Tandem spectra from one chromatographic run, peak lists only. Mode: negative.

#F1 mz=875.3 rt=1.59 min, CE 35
strong (>30%): 727.9 828.9
medium (5-30%): 625.7 668.1 710.0 727.3 828.2

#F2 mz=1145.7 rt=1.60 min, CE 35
strong (>30%): 1041.2 1081.6 1098.9
medium (5-30%): 829.6 993.9 1009.4 1055.6 1096.1 1097.8 1123.7

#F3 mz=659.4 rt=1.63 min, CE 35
strong (>30%): 599.3 600.3
weak (<5%): 589.6 612.7 613.6

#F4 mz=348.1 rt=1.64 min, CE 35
strong (>30%): 207.0 304.0
medium (5-30%): 290.9 305.1
weak (<5%): 208.1 278.8 300.9 302.8

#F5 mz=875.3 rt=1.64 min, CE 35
strong (>30%): 727.8 828.7
medium (5-30%): 625.9 668.1 710.0 827.7
weak (<5%): 525.1

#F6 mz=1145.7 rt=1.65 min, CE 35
strong (>30%): 1041.2
medium (5-30%): 796.9 880.0 1052.7 1075.2 1076.8 1081.2 1098.9 1120.2 1127.2

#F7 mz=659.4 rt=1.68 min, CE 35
strong (>30%): 599.3 600.3
weak (<5%): 590.6 611.7 612.6 613.4

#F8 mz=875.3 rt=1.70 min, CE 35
strong (>30%): 727.8 828.7
medium (5-30%): 668.1 710.1
weak (<5%): 625.7 709.4 827.5

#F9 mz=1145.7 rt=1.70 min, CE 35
strong (>30%): 1041.2
medium (5-30%): 831.0 920.9 1081.6 1098.0 1099.0 1125.4
weak (<5%): 1034.5 1055.0 1097.1

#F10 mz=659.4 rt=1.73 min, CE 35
strong (>30%): 599.3
medium (5-30%): 600.3
weak (<5%): 612.6 613.7

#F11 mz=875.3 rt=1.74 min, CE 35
strong (>30%): 727.8 828.8
medium (5-30%): 625.7 668.1 709.9 828.0
weak (<5%): 525.0 728.9

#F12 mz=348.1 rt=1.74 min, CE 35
strong (>30%): 206.9 290.8 304.0
medium (5-30%): 304.9
weak (<5%): 208.1 278.8 300.8 302.8

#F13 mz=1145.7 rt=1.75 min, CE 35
strong (>30%): 1041.1 1099.0
medium (5-30%): 857.4 1021.2 1037.3 1053.8 1081.7 1093.1 1097.7 1108.4

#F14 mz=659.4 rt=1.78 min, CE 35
strong (>30%): 599.3 600.3
weak (<5%): 589.8 612.6 613.5 614.3

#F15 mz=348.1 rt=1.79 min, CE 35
strong (>30%): 207.0 304.0
medium (5-30%): 291.0 302.9 305.0
weak (<5%): 208.1 278.8

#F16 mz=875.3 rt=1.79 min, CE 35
strong (>30%): 727.9 828.7
medium (5-30%): 668.2 710.0 727.3
weak (<5%): 625.9 810.7 827.4

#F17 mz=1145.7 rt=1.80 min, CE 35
strong (>30%): 1041.3 1081.2 1098.3
medium (5-30%): 724.0 856.9 1046.1 1056.7 1077.4 1099.4 1100.1

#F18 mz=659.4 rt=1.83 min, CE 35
strong (>30%): 599.3
medium (5-30%): 600.3
weak (<5%): 611.7 612.9

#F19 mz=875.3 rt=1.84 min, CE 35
strong (>30%): 727.8 828.7
medium (5-30%): 668.1 710.0
weak (<5%): 625.8 827.2

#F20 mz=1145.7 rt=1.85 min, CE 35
strong (>30%): 1041.3
medium (5-30%): 857.7 1052.3 1081.3 1098.1 1098.7 1099.3 1120.0 1126.3 1129.0

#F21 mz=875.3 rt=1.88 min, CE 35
strong (>30%): 727.8 828.7
medium (5-30%): 668.1 710.1
weak (<5%): 625.6 827.2

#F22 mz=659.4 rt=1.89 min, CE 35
strong (>30%): 599.3 600.3
weak (<5%): 591.9 612.6 613.5

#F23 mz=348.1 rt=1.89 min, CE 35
strong (>30%): 207.0 304.0
medium (5-30%): 290.8 305.0
weak (<5%): 208.1 278.8 300.8 302.8

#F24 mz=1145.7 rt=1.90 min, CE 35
strong (>30%): 1041.3 1098.8
medium (5-30%): 908.7 1070.9 1081.4 1086.2 1099.6 1117.8 1120.9 1126.8

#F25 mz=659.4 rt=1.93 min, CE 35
strong (>30%): 599.3 600.4
weak (<5%): 591.8 612.6 613.6

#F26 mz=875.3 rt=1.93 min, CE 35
strong (>30%): 727.8 828.8
medium (5-30%): 625.8 668.1 710.1 828.2
weak (<5%): 709.5

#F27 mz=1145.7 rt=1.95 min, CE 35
strong (>30%): 1041.1 1081.5 1099.1
medium (5-30%): 462.9 810.4 862.8 922.0 996.9 999.0 1079.9

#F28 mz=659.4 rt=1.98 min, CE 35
strong (>30%): 599.3 600.3
weak (<5%): 590.7 612.7 613.6

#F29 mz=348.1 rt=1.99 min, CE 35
strong (>30%): 207.0 304.1
medium (5-30%): 290.9 305.1
weak (<5%): 208.1 279.0 300.8 302.9

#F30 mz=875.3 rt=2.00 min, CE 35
strong (>30%): 727.8 828.7
medium (5-30%): 668.2 710.1
weak (<5%): 626.0 827.4

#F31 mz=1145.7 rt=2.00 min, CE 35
strong (>30%): 1041.1
medium (5-30%): 858.8 999.9 1081.6 1096.7 1098.6 1099.6
weak (<5%): 624.1 856.7 1121.0

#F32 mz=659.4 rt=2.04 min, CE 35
strong (>30%): 599.3 600.5
weak (<5%): 611.6 612.8 613.6

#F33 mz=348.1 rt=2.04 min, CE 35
strong (>30%): 207.0 304.0
medium (5-30%): 208.2 290.8 305.0
weak (<5%): 278.9 300.8 302.8

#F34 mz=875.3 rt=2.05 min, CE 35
strong (>30%): 727.8 828.8
medium (5-30%): 668.2 710.0 828.1
weak (<5%): 625.7 729.0 829.8

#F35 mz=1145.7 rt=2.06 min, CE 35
strong (>30%): 1041.0 1099.0
medium (5-30%): 905.0 951.7 1041.7 1081.3 1099.9 1123.7 1127.0
weak (<5%): 930.4

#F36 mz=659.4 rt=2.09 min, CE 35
strong (>30%): 599.3 600.3
weak (<5%): 611.8 612.6 613.6

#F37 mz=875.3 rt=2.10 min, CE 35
strong (>30%): 727.9 828.7
medium (5-30%): 668.1 710.1 727.3
weak (<5%): 625.7 827.2

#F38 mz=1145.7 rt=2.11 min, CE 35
strong (>30%): 1041.2 1081.5
medium (5-30%): 1036.1 1041.8 1055.3 1090.3 1096.6 1099.1 1107.3 1121.5

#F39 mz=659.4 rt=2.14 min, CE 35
strong (>30%): 599.3 600.3
weak (<5%): 612.7 613.6

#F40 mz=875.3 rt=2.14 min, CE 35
strong (>30%): 727.8 828.8
medium (5-30%): 668.1 710.0 828.1
weak (<5%): 625.9 728.7

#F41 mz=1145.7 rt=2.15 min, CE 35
strong (>30%): 1040.9 1098.7
medium (5-30%): 462.7 835.8 837.9 1041.5 1051.8 1081.4 1086.4 1097.2

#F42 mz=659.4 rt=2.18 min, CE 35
strong (>30%): 599.3 600.3
weak (<5%): 589.7 612.8 613.6

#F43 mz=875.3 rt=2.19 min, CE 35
strong (>30%): 727.8 828.7
medium (5-30%): 668.1 710.0
weak (<5%): 625.9 728.8 810.5

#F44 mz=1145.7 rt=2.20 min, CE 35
strong (>30%): 1041.4 1098.6
medium (5-30%): 1071.3 1081.4
weak (<5%): 857.1 975.2 1055.4 1099.4

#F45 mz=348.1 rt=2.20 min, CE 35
strong (>30%): 207.0 304.0
medium (5-30%): 290.8 305.0
weak (<5%): 208.1 278.9 303.0

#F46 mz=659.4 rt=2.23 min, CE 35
strong (>30%): 599.3 600.3
weak (<5%): 589.8 611.7 612.8 613.9

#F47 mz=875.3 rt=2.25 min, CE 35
strong (>30%): 727.8 828.7
medium (5-30%): 625.6 668.1 709.9
weak (<5%): 727.2

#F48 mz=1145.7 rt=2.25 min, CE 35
strong (>30%): 1041.3
medium (5-30%): 1081.9 1097.9 1099.0 1126.0
weak (<5%): 528.4 969.3 1031.9 1052.7

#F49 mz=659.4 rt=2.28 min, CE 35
strong (>30%): 599.3 600.4
weak (<5%): 592.1 612.6

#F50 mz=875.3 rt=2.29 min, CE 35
strong (>30%): 727.8 828.8
medium (5-30%): 668.1 710.0 828.0
weak (<5%): 625.8 810.6

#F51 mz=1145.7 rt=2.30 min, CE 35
strong (>30%): 1041.2
medium (5-30%): 836.1 857.4 924.0 1008.3 1075.4 1081.2 1098.1 1099.4 1124.9

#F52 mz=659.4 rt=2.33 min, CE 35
strong (>30%): 599.2 600.3
weak (<5%): 612.5 613.6

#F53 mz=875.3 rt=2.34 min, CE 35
strong (>30%): 727.8 828.8
medium (5-30%): 625.8 668.1 710.0 828.0
weak (<5%): 728.8

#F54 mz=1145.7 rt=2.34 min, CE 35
strong (>30%): 1041.2 1098.7
medium (5-30%): 921.8 1023.6 1051.5 1055.7 1075.8 1081.4 1099.5 1125.8

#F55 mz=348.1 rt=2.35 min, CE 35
strong (>30%): 206.9 290.8 304.0
medium (5-30%): 305.0
weak (<5%): 208.0 278.9 300.9 302.8

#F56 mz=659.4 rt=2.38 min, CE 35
strong (>30%): 599.3 600.3
weak (<5%): 612.9 614.0

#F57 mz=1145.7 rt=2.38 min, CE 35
strong (>30%): 1040.8 1041.4 1081.1 1098.6
medium (5-30%): 857.2 947.8 983.8 1017.3 1081.8 1124.8

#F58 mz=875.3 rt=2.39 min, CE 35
strong (>30%): 727.9 828.7
medium (5-30%): 668.1 710.2 727.2
weak (<5%): 625.7 728.7 827.3

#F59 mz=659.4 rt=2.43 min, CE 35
strong (>30%): 599.4 600.3
weak (<5%): 589.9

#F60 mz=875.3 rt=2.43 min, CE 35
strong (>30%): 727.8 828.7
medium (5-30%): 625.7 668.2 710.0

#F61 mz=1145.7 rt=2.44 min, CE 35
strong (>30%): 1041.1 1098.8
medium (5-30%): 632.4 857.1 982.6 992.4 1081.5 1097.2 1099.7 1116.7

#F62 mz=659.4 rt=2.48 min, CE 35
strong (>30%): 599.4 600.3
weak (<5%): 611.6 613.5

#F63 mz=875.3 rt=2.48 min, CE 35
strong (>30%): 727.8 828.7
medium (5-30%): 625.8 668.1 710.0 828.1

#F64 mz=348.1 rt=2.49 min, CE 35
strong (>30%): 207.0 290.9 304.0
medium (5-30%): 303.3 305.0
weak (<5%): 208.1 278.9

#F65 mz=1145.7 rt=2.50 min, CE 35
strong (>30%): 1041.2 1098.9
medium (5-30%): 720.0 857.3 905.6 915.8 995.9 1054.9 1081.7 1122.7

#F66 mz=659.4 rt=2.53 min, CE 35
strong (>30%): 599.3
medium (5-30%): 600.3
weak (<5%): 589.9

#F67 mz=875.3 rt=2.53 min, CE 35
strong (>30%): 727.8 828.8
medium (5-30%): 668.1 710.0 828.1
weak (<5%): 625.7 810.5

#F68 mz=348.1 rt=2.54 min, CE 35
strong (>30%): 207.0 290.8 304.0
medium (5-30%): 305.1
weak (<5%): 208.1 278.8 300.9 302.8

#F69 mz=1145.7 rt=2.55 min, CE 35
strong (>30%): 1041.2
medium (5-30%): 580.5 857.5 1062.4 1081.3 1098.2 1099.0 1127.2
weak (<5%): 943.6 1114.7

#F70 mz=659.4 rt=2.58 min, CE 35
strong (>30%): 599.3 600.3

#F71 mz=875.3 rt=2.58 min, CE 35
strong (>30%): 727.8 828.7
medium (5-30%): 668.1 710.0 828.0
weak (<5%): 625.7

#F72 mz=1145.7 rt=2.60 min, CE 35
strong (>30%): 1041.2 1099.0
medium (5-30%): 571.2 857.3 1080.2 1081.6 1098.3 1099.8 1119.7 1127.3

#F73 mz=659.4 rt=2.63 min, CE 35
strong (>30%): 599.3 600.3
weak (<5%): 589.8 612.9 613.8

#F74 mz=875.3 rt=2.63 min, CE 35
strong (>30%): 727.8 828.7
medium (5-30%): 668.2 710.0
weak (<5%): 625.9

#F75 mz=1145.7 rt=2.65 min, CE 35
strong (>30%): 1041.2 1099.0
medium (5-30%): 782.0 870.4 1009.2 1081.3 1094.0 1096.5 1100.0 1121.5

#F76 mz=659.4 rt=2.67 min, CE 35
strong (>30%): 599.3 600.4
weak (<5%): 591.9

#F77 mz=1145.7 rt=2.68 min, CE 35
strong (>30%): 1041.3 1081.4 1098.7
medium (5-30%): 674.9 856.9 1046.3 1075.8 1084.4 1097.9 1099.8

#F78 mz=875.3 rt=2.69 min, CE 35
strong (>30%): 727.8 828.8
medium (5-30%): 668.2 710.0 828.1
weak (<5%): 625.7

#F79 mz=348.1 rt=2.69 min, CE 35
strong (>30%): 207.0 290.9 304.0
medium (5-30%): 305.0
weak (<5%): 208.1 278.9 302.9

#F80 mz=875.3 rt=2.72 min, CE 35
strong (>30%): 727.8 828.8
medium (5-30%): 668.2 710.0 828.2
weak (<5%): 625.8

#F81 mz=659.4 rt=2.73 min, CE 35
strong (>30%): 599.3 600.3

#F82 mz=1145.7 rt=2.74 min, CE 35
strong (>30%): 1041.2 1081.3 1099.1
medium (5-30%): 718.7 861.8 1043.3 1052.7 1091.5 1098.1 1100.3

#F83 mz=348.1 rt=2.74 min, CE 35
strong (>30%): 207.0 290.9 304.0
medium (5-30%): 304.9
weak (<5%): 208.1 278.8 302.9

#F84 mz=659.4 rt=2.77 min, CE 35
strong (>30%): 599.3 600.3
weak (<5%): 613.2

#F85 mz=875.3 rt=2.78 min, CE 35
strong (>30%): 727.8 828.8
medium (5-30%): 668.2 710.0 828.0
weak (<5%): 625.7 829.8

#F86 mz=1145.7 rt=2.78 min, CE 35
strong (>30%): 1041.2 1099.0
medium (5-30%): 1076.6 1081.2 1098.0
weak (<5%): 724.9 764.7 1008.2 1108.9

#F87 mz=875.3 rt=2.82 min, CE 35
strong (>30%): 727.8 828.7
medium (5-30%): 668.2 710.0
weak (<5%): 625.7

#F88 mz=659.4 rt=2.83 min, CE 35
strong (>30%): 599.3
medium (5-30%): 600.4
weak (<5%): 590.0 613.2

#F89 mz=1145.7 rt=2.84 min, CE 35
strong (>30%): 1041.3 1098.0 1098.9
medium (5-30%): 856.5 876.3 1050.7 1076.2 1081.5 1097.1 1100.0

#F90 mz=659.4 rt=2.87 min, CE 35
strong (>30%): 599.3 600.4
weak (<5%): 591.8 611.8 613.9

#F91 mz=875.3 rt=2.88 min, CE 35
strong (>30%): 727.8 828.8
medium (5-30%): 668.2 710.1 828.2
weak (<5%): 625.9 728.5

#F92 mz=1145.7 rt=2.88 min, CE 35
strong (>30%): 1041.1 1099.0
medium (5-30%): 930.3 1053.8 1080.9 1081.6 1099.6 1112.8
weak (<5%): 870.7 1076.1

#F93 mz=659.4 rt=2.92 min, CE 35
strong (>30%): 599.3 600.3
weak (<5%): 589.8

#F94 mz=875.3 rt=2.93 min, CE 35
strong (>30%): 727.8 828.8
medium (5-30%): 668.2 710.0 828.0
weak (<5%): 625.9

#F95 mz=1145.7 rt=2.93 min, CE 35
strong (>30%): 1041.4 1098.7
medium (5-30%): 883.0 1071.3 1081.5 1097.6 1099.3 1118.3 1125.7
weak (<5%): 857.3

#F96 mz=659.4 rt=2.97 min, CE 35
strong (>30%): 599.4 600.4
weak (<5%): 613.9

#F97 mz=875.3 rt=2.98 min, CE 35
strong (>30%): 727.8 828.7
medium (5-30%): 668.1 710.0 828.0
weak (<5%): 625.6

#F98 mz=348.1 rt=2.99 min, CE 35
strong (>30%): 207.0 290.9 304.1
medium (5-30%): 305.1
weak (<5%): 208.0 278.8 303.0

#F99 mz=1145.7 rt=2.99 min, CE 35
strong (>30%): 1041.2 1098.9
medium (5-30%): 738.9 857.4 1078.6
weak (<5%): 1019.4 1041.8 1051.7 1081.7 1100.2

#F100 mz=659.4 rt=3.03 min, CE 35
strong (>30%): 599.4 600.3
weak (<5%): 589.8 613.4

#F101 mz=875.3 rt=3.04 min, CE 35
strong (>30%): 727.8 828.7
medium (5-30%): 668.2 710.0
weak (<5%): 625.6

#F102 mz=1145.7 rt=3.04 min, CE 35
strong (>30%): 1041.1 1099.0
medium (5-30%): 940.2 1081.8 1089.5 1107.5
weak (<5%): 463.7 668.1 857.3 1146.0

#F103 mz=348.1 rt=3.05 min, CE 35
strong (>30%): 207.0 290.9 304.0
medium (5-30%): 208.0 305.0
weak (<5%): 278.9 302.9

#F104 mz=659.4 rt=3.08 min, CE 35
strong (>30%): 599.3 600.4

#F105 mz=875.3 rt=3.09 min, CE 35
strong (>30%): 727.8 828.7
medium (5-30%): 668.2 710.2
weak (<5%): 626.0

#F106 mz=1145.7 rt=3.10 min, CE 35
strong (>30%): 1041.1 1099.2
medium (5-30%): 1041.7 1074.6 1080.0 1081.4 1082.2 1097.5 1098.5 1145.4

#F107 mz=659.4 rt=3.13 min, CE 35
strong (>30%): 599.3 600.3
weak (<5%): 613.3

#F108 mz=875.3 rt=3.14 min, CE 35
strong (>30%): 727.8 828.7
medium (5-30%): 668.1 710.0
weak (<5%): 625.5 728.6

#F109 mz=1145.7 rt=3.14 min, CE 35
strong (>30%): 1041.1 1081.3 1098.9
medium (5-30%): 968.9 1041.7
weak (<5%): 936.0 992.4 1048.7 1098.0 1099.8

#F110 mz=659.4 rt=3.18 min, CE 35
strong (>30%): 599.3 600.3
weak (<5%): 589.8 613.0

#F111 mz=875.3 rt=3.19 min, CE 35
strong (>30%): 727.8 828.6
medium (5-30%): 668.1 710.0 727.2
weak (<5%): 625.8

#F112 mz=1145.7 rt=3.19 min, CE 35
strong (>30%): 1041.3
medium (5-30%): 1081.4 1098.5 1099.2 1126.9
weak (<5%): 669.3 1051.9 1088.3 1099.8 1126.1

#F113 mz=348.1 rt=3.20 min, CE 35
strong (>30%): 207.0 290.9 304.0
medium (5-30%): 305.1
weak (<5%): 208.1 278.9 281.0 302.8 320.9

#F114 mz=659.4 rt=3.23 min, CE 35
strong (>30%): 599.3 600.3
weak (<5%): 590.0 611.7 613.0

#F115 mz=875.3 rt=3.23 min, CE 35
strong (>30%): 727.8 828.7
medium (5-30%): 625.8 668.1 710.0

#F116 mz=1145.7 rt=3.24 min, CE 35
strong (>30%): 1041.4 1081.2
medium (5-30%): 483.8 794.1 857.3 971.2 982.6 1056.4 1098.7 1126.1

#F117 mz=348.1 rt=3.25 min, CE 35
strong (>30%): 207.0 290.8 304.0
medium (5-30%): 208.1 305.0
weak (<5%): 278.9 302.8

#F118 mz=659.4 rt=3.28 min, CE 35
strong (>30%): 599.4 600.3
weak (<5%): 589.9 613.4

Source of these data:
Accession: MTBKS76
